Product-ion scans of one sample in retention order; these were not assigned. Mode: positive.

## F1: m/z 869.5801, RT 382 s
Dominant [over 70%] | 869.5803
Trace [up to 10%] | 133.0862 177.1120 178.1116 184.0749 267.1596 335.2603 489.3489 547.3943 680.4159

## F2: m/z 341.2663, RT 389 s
Dominant [over 70%] | 341.2668
Minor [10 to 30%] | 109.1044
Trace [up to 10%] | 105.0337 145.0995 149.1358 173.1346 191.1773 212.1499 217.1110 223.0648 226.1147 254.0232 269.1820 296.2997

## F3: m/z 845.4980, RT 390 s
Dominant [over 70%] | 845.4995
Trace [up to 10%] | 135.1163 184.0727 207.1376 267.1572 313.2729 314.2839 407.2336 425.1815 535.2864 536.2899 551.2844 552.2816 843.4865

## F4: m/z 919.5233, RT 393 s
Dominant [over 70%] | 919.5245
Trace [up to 10%] | 194.1260 268.1654 313.2724 314.2713 335.2627 503.3699 504.3811 561.4270 562.4139 563.4256 659.3676 660.3642 663.2827

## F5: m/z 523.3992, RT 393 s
Dominant [over 70%] | 184.0733
Minor [10 to 30%] | 104.1073 193.1223 267.1587 313.2733
Trace [up to 10%] | 95.0846 119.0855 175.1113 185.0774 194.1241 314.2751 341.3088 505.3932 506.3622

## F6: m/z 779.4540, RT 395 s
Dominant [over 70%] | 779.4536
Minor [10 to 30%] | 519.2926
Trace [up to 10%] | 109.0280 157.1038 184.0757 267.1594 268.1647 283.1511 284.1527 336.2592 501.2303 502.2332 520.2952 521.2979

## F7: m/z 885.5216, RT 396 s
Dominant [over 70%] | 503.3715
Major [30 to 70%] | 335.2567 455.2788 504.3780 561.4143
Minor [10 to 30%] | 173.0428 261.2181 269.1743 336.2613 445.2416 456.2786 529.3875 562.4190
Trace [up to 10%] | 705.4564

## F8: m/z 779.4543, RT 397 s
Dominant [over 70%] | 779.4539
Minor [10 to 30%] | 501.2303 519.2922
Trace [up to 10%] | 184.0724 193.1244 267.1589 283.1525 313.2722 335.2529 455.2780 502.2333 520.2950 521.2974 617.4033

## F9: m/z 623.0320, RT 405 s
Dominant [over 70%] | 540.0069 623.0329
Major [30 to 70%] | 477.9879 558.0148
Minor [10 to 30%] | 331.9530 351.9614 393.9698 413.9754 415.9742 455.9867 475.9936 541.0083
Trace [up to 10%] | 289.9430 620.4424

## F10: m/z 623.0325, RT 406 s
Dominant [over 70%] | 540.0060 623.0302
Major [30 to 70%] | 477.9883 558.0145
Minor [10 to 30%] | 331.9523 393.9709 413.9756 415.9720 455.9873 475.9924 541.0067
Trace [up to 10%] | 289.9436 351.9602 457.9793

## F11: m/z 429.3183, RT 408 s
Dominant [over 70%] | 429.3212
Minor [10 to 30%] | 119.0836 121.0998 149.1321 179.1440 219.1732
Trace [up to 10%] | 107.0843 122.1009 143.0859 147.1177 171.1129 218.2006 234.1378 351.2529

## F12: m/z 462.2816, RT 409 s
Dominant [over 70%] | 462.2779
Major [30 to 70%] | 181.1226 208.1332 350.1561 402.2587
Minor [10 to 30%] | 163.1097 226.1432 290.1354
Trace [up to 10%] | 145.1029 175.1489 190.1204 209.1345 227.1467 351.1638

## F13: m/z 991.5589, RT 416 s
Dominant [over 70%] | 991.5593
Trace [up to 10%] | 309.2748 311.2037 335.2561 336.2565 339.2856 462.2816 529.3951 531.3887 681.3375 713.3318 987.5539 988.5832 989.5583

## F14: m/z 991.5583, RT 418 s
Dominant [over 70%] | 991.5584
Trace [up to 10%] | 269.1707 335.2570 336.2644 530.3947 681.3458 682.3604 713.3353 714.3340 829.5032 987.5382 987.6088 988.5250 989.5529

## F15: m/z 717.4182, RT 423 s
Dominant [over 70%] | 717.4186
Minor [10 to 30%] | 153.0186 439.1930 519.2938
Trace [up to 10%] | 184.0719 221.1156 286.1812 309.2806 335.2542 440.1990 520.2999 600.3508 660.3699 715.4421

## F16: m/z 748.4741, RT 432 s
Dominant [over 70%] | 277.1799
Major [30 to 70%] | 184.0735 295.1907 313.2723 589.4496
Minor [10 to 30%] | 137.0608 231.1755 249.1867 267.1569 320.2228 351.2190 590.4531 607.4688 745.4167

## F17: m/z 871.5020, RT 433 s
Dominant [over 70%] | 871.5009
Trace [up to 10%] | 269.1733 270.1784 313.2744 341.3137 453.2029 507.4149 508.4131 509.4129 615.2613 616.2515 659.3649 660.3664 709.4591

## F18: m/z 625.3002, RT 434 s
Dominant [over 70%] | 622.0294
Major [30 to 70%] | 623.0302
Minor [10 to 30%] | 540.0073 623.2847 625.2988
Trace [up to 10%] | 393.9716 455.9880 475.9961 477.9877 505.2220 541.0067 552.2733 558.0152 565.2515

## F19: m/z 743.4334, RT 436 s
Dominant [over 70%] | 743.4340
Minor [10 to 30%] | 465.2087 519.2932
Trace [up to 10%] | 147.1175 184.0738 185.0417 207.1349 247.1296 281.1776 335.2576 466.2118 520.2953 521.3009 581.3776

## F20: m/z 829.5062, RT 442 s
Dominant [over 70%] | 829.5068
Minor [10 to 30%] | 519.2939
Trace [up to 10%] | 184.0726 261.2164 313.2721 333.2035 335.2574 520.2978 551.2831 552.2875 667.4630 743.4344 826.4788 827.4769

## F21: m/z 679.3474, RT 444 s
Dominant [over 70%] | 679.3489
Trace [up to 10%] | 131.0874 133.0994 147.1179 184.0740 505.3880 507.2401 508.2466 567.2603 568.2629 591.2915 592.2704 619.3278 620.3285

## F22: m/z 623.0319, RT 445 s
Dominant [over 70%] | 540.0067 623.0312
Major [30 to 70%] | 477.9890 558.0165
Minor [10 to 30%] | 331.9544 351.9567 393.9700 413.9776 415.9735 455.9851 475.9936 541.0068
Trace [up to 10%] | 289.9414 621.3578

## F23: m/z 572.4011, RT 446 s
Dominant [over 70%] | 389.2515 447.2935
Major [30 to 70%] | 117.0919 175.1318 331.2113 448.2983 505.3370
Minor [10 to 30%] | 233.1718 255.1573 266.1351 313.2001 390.2522 429.2867 563.3784

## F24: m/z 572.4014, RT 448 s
Dominant [over 70%] | 389.2506 447.2902
Major [30 to 70%] | 117.0919 175.1327 313.1992 331.2099 505.3333
Minor [10 to 30%] | 115.0740 233.1759 371.2398 390.2534 445.2715 563.3781 564.3862

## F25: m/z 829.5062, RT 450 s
Dominant [over 70%] | 829.5062
Minor [10 to 30%] | 184.0728 313.2737 507.4031 519.2936 551.2807
Trace [up to 10%] | 195.1390 239.2359 333.2029 413.2161 508.4081 520.2953 552.2858 651.4483

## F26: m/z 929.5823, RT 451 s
Dominant [over 70%] | 313.2726 507.4041
Major [30 to 70%] | 413.2162 508.4088
Minor [10 to 30%] | 173.0432 239.2382 269.1744 275.1999 314.2747 339.1811 587.4668
Trace [up to 10%] | 257.1917 349.2386 651.4445

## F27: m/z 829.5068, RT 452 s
Dominant [over 70%] | 829.5078
Major [30 to 70%] | 184.0734
Minor [10 to 30%] | 313.2711 507.4030 519.2965 827.4857
Trace [up to 10%] | 283.2615 314.2726 333.2023 413.2159 551.2825 552.2875 825.4678 826.4807

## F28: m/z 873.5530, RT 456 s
Dominant [over 70%] | 873.5520
Trace [up to 10%] | 184.0716 227.1268 253.1435 291.1916 309.2757 310.2826 313.2660 376.2229 504.3412 537.3370 593.2778 594.2736 870.5077

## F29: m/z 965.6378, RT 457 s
Dominant [over 70%] | 965.6337
Major [30 to 70%] | 961.5980 962.6099
Minor [10 to 30%] | 291.1959 309.2802 310.2820 313.2724 504.3248 603.4597 659.3619 963.6006
Trace [up to 10%] | 335.2628 365.2322 711.3193

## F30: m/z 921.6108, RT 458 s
Dominant [over 70%] | 921.6081
Major [30 to 70%] | 918.5872
Minor [10 to 30%] | 917.5762 919.5764
Trace [up to 10%] | 147.1189 165.1289 221.1259 261.2203 291.1970 309.2743 310.2787 460.2696 469.3255 918.5044

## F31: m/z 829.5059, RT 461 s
Dominant [over 70%] | 827.4890 829.5111
Minor [10 to 30%] | 309.2782 519.2911
Trace [up to 10%] | 184.0744 310.2852 313.2716 333.2043 413.2171 507.3967 520.2962 549.2702 550.2681 551.2822

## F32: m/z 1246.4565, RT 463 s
Dominant [over 70%] | 593.2748
Major [30 to 70%] | 594.2798
Minor [10 to 30%] | 595.2820
Trace [up to 10%] | 533.2567 596.2837

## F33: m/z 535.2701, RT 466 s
Dominant [over 70%] | 535.2686
Minor [10 to 30%] | 95.0892 121.1030 145.1064 435.2530 447.2168 507.2768
Trace [up to 10%] | 105.0359 119.0858 135.1170 365.1859 419.2746 424.1962 441.3443

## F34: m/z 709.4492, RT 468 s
Dominant [over 70%] | 709.4483
Minor [10 to 30%] | 184.0740 277.1812 453.2104 497.3141
Trace [up to 10%] | 137.0598 162.0748 222.0980 249.1836 269.1756 278.1814 296.1972 454.2091 590.4421

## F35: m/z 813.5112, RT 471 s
Dominant [over 70%] | 813.5115
Minor [10 to 30%] | 184.0732 519.2927 535.2891
Trace [up to 10%] | 123.1182 259.2032 317.2084 333.2437 335.2557 336.2630 520.2959 521.2960 536.2966 811.5012

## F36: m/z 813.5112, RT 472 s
Dominant [over 70%] | 813.5121
Minor [10 to 30%] | 184.0730 519.2902 535.2863
Trace [up to 10%] | 185.0779 243.0831 317.2037 335.2601 336.2596 503.3769 520.2951 536.2919 651.4621 811.4970

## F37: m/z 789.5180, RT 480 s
Dominant [over 70%] | 184.0731
Minor [10 to 30%] | 275.2014 335.2583
Trace [up to 10%] | 107.0846 121.1012 147.1170 149.0961 185.0770 257.1888 276.2055 336.2599 349.2367 609.4497 610.4535

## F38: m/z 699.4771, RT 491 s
Dominant [over 70%] | 699.4730
Major [30 to 70%] | 233.1742 389.2487 447.2935 505.3378 507.4058 563.3745 679.4590
Minor [10 to 30%] | 117.0903 157.1245 175.1340 601.4628 605.4704 621.4215

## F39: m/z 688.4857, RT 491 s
Dominant [over 70%] | 175.1333 389.2525 447.2940 505.3306
Major [30 to 70%] | 117.0905 157.1239 233.1749 291.2148 313.2734 371.2415 448.2985 503.3141 563.3783 621.4200

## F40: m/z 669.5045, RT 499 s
Dominant [over 70%] | 280.1543
Major [30 to 70%] | 234.1485 262.1448 284.1493 298.1614 335.1957
Minor [10 to 30%] | 132.1009 216.1408 281.1564 396.2748 465.3405 539.4080 568.4189 622.0299

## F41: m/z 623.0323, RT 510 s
Dominant [over 70%] | 540.0060 623.0315
Major [30 to 70%] | 477.9879
Minor [10 to 30%] | 331.9539 393.9699 413.9768 415.9721 455.9877 475.9915 541.0121 558.0140
Trace [up to 10%] | 289.9443 351.9602 457.9808

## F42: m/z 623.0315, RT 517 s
Dominant [over 70%] | 540.0064 623.0314
Major [30 to 70%] | 477.9904 558.0176
Minor [10 to 30%] | 331.9549 393.9698 413.9759 415.9736 455.9879 475.9945 541.0107
Trace [up to 10%] | 289.9436 351.9587 457.9841

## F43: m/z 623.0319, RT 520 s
Dominant [over 70%] | 540.0050 623.0325
Major [30 to 70%] | 477.9893 558.0167
Minor [10 to 30%] | 331.9539 393.9712 413.9763 415.9749 455.9881 475.9935 541.0068
Trace [up to 10%] | 289.9433 351.9601 457.9826

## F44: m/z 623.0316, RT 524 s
Dominant [over 70%] | 540.0078 623.0325
Major [30 to 70%] | 477.9887 558.0175
Minor [10 to 30%] | 331.9550 393.9709 413.9765 415.9716 455.9875 475.9934 541.0084
Trace [up to 10%] | 289.9424 351.9594 478.9855

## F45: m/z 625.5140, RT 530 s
Dominant [over 70%] | 622.0285
Major [30 to 70%] | 623.0323
Minor [10 to 30%] | 540.0059
Trace [up to 10%] | 264.1225 282.1332 331.9524 393.9721 413.9776 415.9716 455.9888 475.9958 477.9922 541.0107 558.0167

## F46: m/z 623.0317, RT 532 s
Dominant [over 70%] | 540.0063 623.0318
Major [30 to 70%] | 477.9885 558.0155
Minor [10 to 30%] | 393.9693 413.9771 415.9731 455.9877 475.9940 541.0090
Trace [up to 10%] | 289.9432 331.9525 351.9611 457.9850

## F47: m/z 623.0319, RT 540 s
Dominant [over 70%] | 540.0066 623.0316
Major [30 to 70%] | 477.9887 558.0155
Minor [10 to 30%] | 331.9547 393.9716 413.9799 415.9730 455.9890 475.9945 541.0070
Trace [up to 10%] | 289.9422 351.9592 457.9857

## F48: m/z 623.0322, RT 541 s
Dominant [over 70%] | 540.0065 623.0326
Major [30 to 70%] | 477.9897 558.0164
Minor [10 to 30%] | 393.9738 413.9768 415.9723 455.9881 475.9917 541.0100
Trace [up to 10%] | 291.9362 331.9536 351.9624 457.9849

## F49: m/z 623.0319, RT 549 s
Dominant [over 70%] | 540.0071 623.0325
Major [30 to 70%] | 477.9897
Minor [10 to 30%] | 393.9703 413.9792 415.9716 455.9885 475.9951 541.0087 558.0156
Trace [up to 10%] | 289.9430 331.9539 351.9617 457.9827

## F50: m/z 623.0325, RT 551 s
Dominant [over 70%] | 540.0056 623.0312
Major [30 to 70%] | 477.9886 558.0161
Minor [10 to 30%] | 393.9700 413.9764 415.9730 455.9881 475.9923 541.0069
Trace [up to 10%] | 289.9452 331.9541 351.9613 457.9826

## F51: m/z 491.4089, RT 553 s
Dominant [over 70%] | 187.0362
Minor [10 to 30%] | 177.0909 453.3300
Trace [up to 10%] | 107.0876 131.0834 135.0795 136.0809 161.0948 175.0770 191.1086 195.0997 217.1242 427.3598 459.3839

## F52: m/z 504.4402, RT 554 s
Dominant [over 70%] | 167.0706
Major [30 to 70%] | 193.0852 431.3549
Minor [10 to 30%] | 151.0764 165.0548 168.0760 179.0716 189.0903 207.1026 221.1160 432.3582 465.3680
Trace [up to 10%] | 177.0909 231.1360

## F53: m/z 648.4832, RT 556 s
Dominant [over 70%] | 286.1438
Major [30 to 70%] | 190.1221 245.1175 304.1517
Minor [10 to 30%] | 188.1083 262.1429 276.1611 287.1498 305.1581 322.1651 360.2179 378.2290 434.2854 490.3485

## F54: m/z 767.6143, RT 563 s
Dominant [over 70%] | 308.1488
Minor [10 to 30%] | 244.1316 290.1381 306.1324 309.1500 767.6078
Trace [up to 10%] | 216.1383 262.1436 280.1508 288.1200 291.1385 313.2730 326.1580 666.5372

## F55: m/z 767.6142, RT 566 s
Dominant [over 70%] | 308.1500
Minor [10 to 30%] | 218.1512 244.1362 251.0917 262.1425 290.1441 309.1525
Trace [up to 10%] | 216.1381 272.1275 280.1526 306.1313 326.1610 438.2812 767.6140

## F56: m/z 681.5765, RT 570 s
Dominant [over 70%] | 264.1238
Major [30 to 70%] | 282.1344
Minor [10 to 30%] | 192.1400 218.1165 236.1266
Trace [up to 10%] | 165.1270 175.1473 190.1236 203.1079 252.1254 254.1339 265.1331 266.1334 280.1217

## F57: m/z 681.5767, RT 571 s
Dominant [over 70%] | 264.1222
Major [30 to 70%] | 192.1398 282.1350
Minor [10 to 30%] | 163.1124 190.1202 236.1277 262.1060 265.1251
Trace [up to 10%] | 185.1360 207.0665 218.1196 280.1154 283.1407 681.5704

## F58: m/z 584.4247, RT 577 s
Dominant [over 70%] | 171.1164 189.0899 205.1587
Major [30 to 70%] | 119.0854 121.1002 123.1176 143.0856 145.1002 157.1012 159.1180 175.1492 197.1317 209.1328 211.1436

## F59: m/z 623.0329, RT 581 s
Dominant [over 70%] | 540.0056 623.0327
Major [30 to 70%] | 477.9895 558.0161
Minor [10 to 30%] | 331.9552 393.9700 413.9774 415.9705 455.9865 475.9945 541.0083
Trace [up to 10%] | 351.9602 373.9642 457.9840

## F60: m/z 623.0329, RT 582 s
Dominant [over 70%] | 540.0051 623.0319
Major [30 to 70%] | 477.9895 558.0171
Minor [10 to 30%] | 331.9528 393.9726 413.9774 415.9721 455.9859 475.9957 541.0116
Trace [up to 10%] | 287.9466 289.9468 353.9616

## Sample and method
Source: Acer (maple)
Mass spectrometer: maXis
Method: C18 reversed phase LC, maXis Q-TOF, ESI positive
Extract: dichloromethane-methanol (2:1)
Material: maple leaves
Study: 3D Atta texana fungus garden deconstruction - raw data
